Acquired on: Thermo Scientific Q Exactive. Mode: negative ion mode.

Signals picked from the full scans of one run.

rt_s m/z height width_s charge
117 339.200 4.5e5 11 1
117 218.979 1.4e5 9 -
117 187.007 1.3e5 8 -
117 98.956 6.0e4 10 -
119 200.986 5.5e4 10 -
119 158.987 4.7e4 10 -
121 315.137 3.6e5 9 1
121 283.111 6.8e4 8 -
122 229.959 4.6e4 10 -
122 120.987 4.5e4 28 -
122 230.997 5.0e4 9 -
124 243.992 1.0e5 15 -
124 230.013 5.4e4 9 -
126 239.013 5.6e4 7 -
127 217.018 5.0e4 8 -
127 311.035 4.2e4 9 -
129 186.041 3.9e4 8 -
130 126.953 1.7e5 9 -
130 497.167 4.7e4 5 -
131 248.080 2.3e5 5 2
131 121.072 4.2e4 10 -
133 82.954 9.7e4 10 -
133 203.002 3.9e4 19 -
134 160.914 5.3e4 6 -
135 769.503 7.8e4 6 1
136 367.358 1.1e5 7 1
136 208.976 4.4e4 6 -
136 353.343 3.8e4 7 -
137 339.327 9.4e4 6 1
137 365.342 4.5e4 6 -
137 91.030 4.2e4 36 -
137 337.311 4.0e4 8 -
138 309.280 7.9e4 7 -
138 297.280 1.1e5 7 -
138 329.249 9.6e4 7 1
139 567.536 9.5e4 4 1
139 305.249 8.9e4 6 -
139 122.061 4.3e4 9 -
139 329.270 4.3e4 6 -
140 343.285 2.7e5 5 1
140 257.239 2.5e5 3 -
140 168.067 1.3e5 6 -
140 150.056 1.2e5 13 -
140 124.984 3.9e4 14 -
140 339.927 1.2e5 14 -
140 379.252 8.8e4 5 -
140 143.991 8.4e4 53 -
140 267.233 8.0e4 6 -
140 200.986 7.9e4 19 -
140 269.140 6.1e4 6 -
140 307.264 6.0e4 6 -
140 101.981 5.0e4 17 -
140 95.010 4.3e4 13 -
140 365.267 3.9e4 4 -
141 269.249 4.4e5 5 1
141 253.218 4.0e5 7 -
141 177.997 1.3e5 5 -
141 539.504 1.3e5 4 1
141 915.598 1.2e5 6 1
141 122.025 7.2e4 3 -
141 357.938 5.5e4 14 -
141 451.151 5.5e4 7 -
141 221.987 5.0e4 6 -
141 138.056 1.1e5 8 -
141 351.221 8.3e4 5 -
141 277.217 5.3e4 7 -
141 301.238 4.7e4 5 -
141 247.900 4.2e4 9 -
141 427.306 3.9e4 4 -
142 315.254 3.3e5 5 1
142 287.612 9.4e4 6 -
142 107.050 9.3e4 6 -
142 511.473 7.1e4 5 -
142 975.620 5.2e4 8 -
142 248.093 4.7e4 4 -
142 243.899 4.2e4 14 -
142 182.046 2.8e5 7 -
142 447.134 2.1e5 5 1
142 773.588 8.0e4 7 1
142 288.619 7.5e4 6 -
142 254.221 6.9e4 6 -
142 271.228 5.9e4 5 -
142 239.202 5.1e4 7 -
142 651.521 4.7e4 8 -
142 675.521 4.7e4 7 -
142 805.577 4.5e4 6 -
142 171.012 4.4e4 7 -
143 241.217 4.0e5 6 1
143 254.031 6.2e4 5 -
143 621.474 4.0e4 7 -
144 679.318 5.8e4 8 -
144 301.217 2.5e5 9 1
144 214.108 1.5e5 5 -
144 163.040 1.5e5 7 -
144 149.024 1.5e5 10 -
144 529.462 1.5e5 8 1
144 697.292 1.0e5 7 -
144 277.181 7.9e4 5 -
144 126.936 4.5e4 5 -
144 171.056 4.5e4 5 -
144 225.186 4.4e4 9 -
145 154.015 2.8e5 9 -
145 599.489 1.6e5 8 1
145 251.013 1.3e5 6 -
145 122.024 7.6e4 10 -
145 683.584 5.3e4 8 -
145 313.239 5.2e4 6 -
145 655.552 3.9e5 7 1
145 585.329 9.5e4 6 1
145 220.147 5.3e4 12 -
145 729.589 5.1e4 7 1
145 94.951 4.4e4 16 -
146 655.422 3.3e5 12 1
146 293.176 2.7e5 5 1
146 701.558 1.2e5 7 1
146 715.443 5.4e4 8 1
146 236.105 4.4e4 4 -
147 299.075 4.4e4 10 -
147 233.155 3.1e5 11 -
147 305.024 8.4e4 7 -
147 296.617 7.5e4 7 -
147 253.124 7.3e4 5 -
147 121.072 4.5e4 19 -
147 95.010 4.4e4 20 -
150 127.004 1.0e5 7 -
150 200.035 4.0e4 3 -
150 188.951 2.4e5 4 -
150 221.082 2.2e5 6 -
150 164.035 2.0e5 4 -
150 190.949 1.4e5 5 -
150 213.015 1.1e5 3 -
150 120.045 1.1e5 3 -
150 265.181 8.4e4 5 -
150 396.349 6.5e4 4 -
150 115.004 6.1e4 61 -
150 221.155 5.9e4 13 -
150 234.158 5.2e4 8 -
150 255.197 4.1e4 3 -
151 113.024 3.6e5 8 -
151 443.248 3.6e5 8 1
151 149.009 3.1e5 7 -
151 297.047 2.5e5 11 -
151 501.416 2.5e5 7 1
151 91.022 2.3e5 4 -
151 299.259 1.9e5 5 -
151 539.252 1.7e5 5 1
151 275.046 1.5e5 16 -
151 343.170 1.4e5 7 -
151 371.066 1.2e5 3 -
151 166.040 1.1e5 7 -
151 447.064 1.0e5 5 -
151 242.176 9.9e4 5 -
151 100.934 9.8e4 3 -
151 487.400 9.5e4 2 -
151 191.108 9.4e4 19 -
151 248.093 8.8e4 3 -
151 390.240 8.5e4 3 -
151 167.038 8.0e4 7 -
151 110.025 7.5e4 5 -
151 295.228 7.1e4 9 -
151 383.208 6.1e4 4 -
151 687.412 5.9e4 3 -
151 250.003 5.2e4 8 -
151 298.047 5.0e4 3 -
151 145.051 5.0e4 11 -
151 119.976 4.8e4 3 -
151 116.921 4.7e4 4 -
151 266.151 4.6e4 4 -
151 293.212 4.4e4 7 -
151 133.992 4.2e4 12 -
151 420.250 4.5e5 3 1
151 473.384 4.5e5 6 1
151 373.045 2.6e5 3 1
151 498.273 2.4e5 4 -
151 314.078 2.1e5 5 -
151 613.541 1.9e5 3 -
151 215.119 1.9e5 5 -
151 211.134 1.8e5 5 -
151 436.245 1.8e5 5 -
151 208.935 1.8e5 6 -
151 395.244 1.4e5 4 -
151 200.093 1.4e5 5 -
151 641.573 1.2e5 3 -
151 365.118 1.2e5 3 -
151 768.530 1.0e5 2 -
151 819.584 8.7e4 5 -
151 132.045 8.3e4 40 -
151 401.088 8.0e4 3 -
151 479.337 7.3e4 6 -
151 515.431 7.1e4 3 -
151 339.327 7.0e4 5 -
151 302.170 6.4e4 3 -
152 404.302 3.2e5 10 1
152 467.244 3.2e5 5 -
152 179.035 2.2e5 5 -
152 110.958 2.0e5 5 -
152 283.114 1.9e5 3 -
152 487.364 1.6e5 4 -
152 421.309 1.6e5 10 -
152 312.172 1.4e5 8 -
152 402.295 1.1e5 4 -
152 254.882 1.1e5 6 -
152 448.328 1.1e5 3 -
152 465.258 1.1e5 3 -
152 374.477 9.6e4 4 -
152 422.230 8.4e4 3 -
152 775.631 8.2e4 2 1
152 266.078 7.4e4 6 -
153 457.226 3.0e5 9 -
153 431.337 2.8e5 9 1
153 140.919 2.8e5 5 -
153 96.960 1.8e5 7 -
153 315.075 1.6e5 4 -
153 457.173 1.5e5 6 -
153 524.270 1.4e5 2 -
153 78.897 1.3e5 2 -
153 415.306 1.2e5 8 -
153 252.884 1.0e5 2 -
153 793.578 9.4e4 3 -
153 168.030 9.2e4 8 -
153 237.149 8.9e4 7 -
153 428.113 5.3e4 3 -
153 257.239 2.6e5 4 -
153 400.306 2.1e5 8 -
153 184.823 1.5e5 6 -
153 421.333 1.3e5 7 -
153 467.256 1.1e5 4 -
153 104.458 5.6e4 6 -
154 722.599 4.2e5 4 -
154 283.416 3.2e5 9 -
154 240.059 3.1e5 7 -
154 715.609 2.1e5 7 -
154 224.028 2.1e5 8 -
154 468.247 1.5e5 4 -
154 299.026 1.3e5 6 -
154 182.825 2.8e5 4 -
154 269.249 2.1e5 10 -
154 155.108 1.7e5 3 -
154 669.163 1.6e5 4 -
154 95.952 1.2e5 7 -
154 374.014 1.0e5 6 -
155 401.291 4.1e5 8 -
155 297.153 3.1e5 21 -
155 376.251 3.1e5 6 -
155 330.273 2.6e5 9 -
155 298.943 2.5e5 3 -
155 747.599 1.6e5 4 -
155 326.188 1.3e5 10 -
155 393.527 6.2e4 4 -
155 687.578 4.2e5 7 1
155 100.737 3.8e5 7 -
155 373.260 3.6e5 7 -
155 361.064 2.4e5 6 -
155 127.004 1.9e5 3 -
155 180.827 1.5e5 7 -
155 249.052 1.4e5 4 -
155 459.333 1.3e5 6 -
155 401.310 6.5e4 6 -
155 77.934 3.9e4 7 -
156 372.275 3.7e5 7 -
156 80.894 2.9e5 4 -
156 97.450 1.5e5 6 -
156 82.954 1.2e5 4 -
156 115.004 1.2e5 3 -
156 100.869 1.1e5 6 -
156 763.521 7.2e4 7 -
156 441.231 7.0e4 6 -
156 94.083 6.9e4 6 -
156 92.051 6.4e4 16 -
156 311.223 6.1e4 12 -
156 112.972 6.1e4 3 -
156 214.108 4.3e5 6 -
156 163.896 3.6e5 7 -
156 438.243 2.7e5 8 -
156 80.940 2.4e5 5 -
156 791.552 1.7e5 3 -
156 363.266 1.6e5 5 -
156 489.171 1.4e5 8 -
156 417.415 1.4e5 10 -
156 453.204 1.2e5 5 -
156 133.992 5.7e4 5 -
157 255.363 4.2e5 4 -
157 333.091 3.2e5 4 -
157 511.220 2.4e5 12 -
157 293.179 2.3e5 8 -
157 271.228 2.1e5 3 -
157 164.035 2.1e5 12 -
157 78.941 2.0e5 5 -
157 639.502 1.7e5 2 -
157 407.257 1.7e5 5 -
157 347.244 1.4e5 6 -
157 451.306 1.0e5 8 -
157 218.896 7.0e4 3 -
157 100.856 6.5e4 8 -
158 376.271 3.7e5 8 1
158 179.038 3.6e5 32 -
158 421.227 3.0e5 15 -
158 659.546 2.9e5 6 1
158 371.281 1.9e5 7 -
158 496.239 1.2e5 11 -
158 172.991 4.5e4 4 -
158 297.244 3.5e5 7 1
158 192.049 2.1e5 4 -
158 119.947 1.6e5 7 -
158 449.173 1.4e5 2 -
158 267.090 1.4e5 10 -
158 281.249 1.2e5 8 -
158 141.092 1.2e5 2 -
158 430.197 9.6e4 7 -
158 279.233 4.7e4 10 -
159 403.270 2.3e5 5 -
159 470.242 2.1e5 11 -
159 487.400 1.5e5 6 -
159 512.268 1.5e5 2 -
159 266.078 1.0e5 7 -
159 119.976 7.8e4 5 -
159 413.197 2.3e5 7 -
159 436.273 1.6e5 3 -
159 132.082 1.1e5 7 -
159 212.129 1.0e5 6 -
159 443.223 9.9e4 4 -
159 149.061 9.6e4 5 -
159 447.063 8.8e4 5 -
159 266.151 7.5e4 3 -
159 186.077 3.9e4 5 -
160 333.229 2.1e5 6 -
160 461.348 1.7e5 6 -
160 371.281 1.4e5 4 -
160 78.896 1.2e5 7 -
160 228.205 9.3e4 8 -
160 224.056 9.2e4 5 -
160 126.031 8.4e4 3 -
160 156.103 6.8e4 8 -
160 627.521 6.5e4 9 -
160 493.353 6.5e4 3 -
160 455.220 6.4e4 3 -
160 192.030 4.3e4 7 -
160 417.590 4.0e5 3 -
160 130.944 2.3e5 11 -
160 98.025 1.6e5 13 -
160 299.259 1.4e5 7 -
160 279.124 1.0e5 8 -
160 100.986 1.0e5 12 -
160 99.926 1.0e5 6 -
160 181.009 9.1e4 15 -
160 215.015 8.7e4 7 -
160 373.296 8.6e4 5 -
160 279.164 8.1e4 8 -
160 404.274 7.3e4 2 -
160 409.273 7.3e4 5 -
160 92.975 6.8e4 9 -
160 74.024 6.7e4 8 -
160 227.104 6.1e4 5 -
160 144.975 5.7e4 4 -
160 349.202 5.4e4 6 -
161 106.041 2.4e5 5 -
161 445.199 2.3e5 6 1
161 103.040 1.8e5 18 -
161 203.083 1.1e5 6 -
161 213.150 9.9e4 7 -
161 132.045 9.9e4 8 -
161 155.071 8.3e4 14 -
161 121.014 6.6e4 5 -
161 144.066 6.3e4 15 -
161 176.072 6.3e4 6 -
161 180.030 6.0e4 17 -
161 449.258 5.5e4 3 -
161 136.991 5.4e4 48 -
162 145.087 1.7e5 6 -
162 309.101 1.1e5 4 -
162 309.174 8.4e4 18 -
162 119.035 7.9e4 42 -
162 196.025 7.7e4 6 -
162 199.007 6.1e4 7 -
162 127.076 6.1e4 43 -
162 130.034 4.9e4 17 -
162 136.016 4.8e4 10 -
162 200.093 1.9e5 6 -
162 213.052 1.3e5 6 -
162 418.602 1.3e5 4 -
162 191.108 1.1e5 11 -
162 80.940 9.5e4 5 -
162 78.941 8.5e4 5 -
162 283.418 8.0e4 5 -
162 114.935 7.7e4 4 -
162 165.056 7.6e4 6 -
162 199.134 7.1e4 10 -
162 422.230 5.9e4 7 -
162 122.022 4.8e4 9 -
162 253.217 4.5e4 6 -
163 101.024 4.1e5 15 -
163 131.071 1.9e5 3 -
163 107.050 1.2e5 8 -
163 213.015 1.1e5 7 -
163 138.056 1.0e5 14 -
163 181.018 8.6e4 4 -
163 118.918 8.5e4 7 -
163 125.097 6.8e4 41 -
163 145.050 6.5e4 3 -
163 181.992 6.2e4 7 -
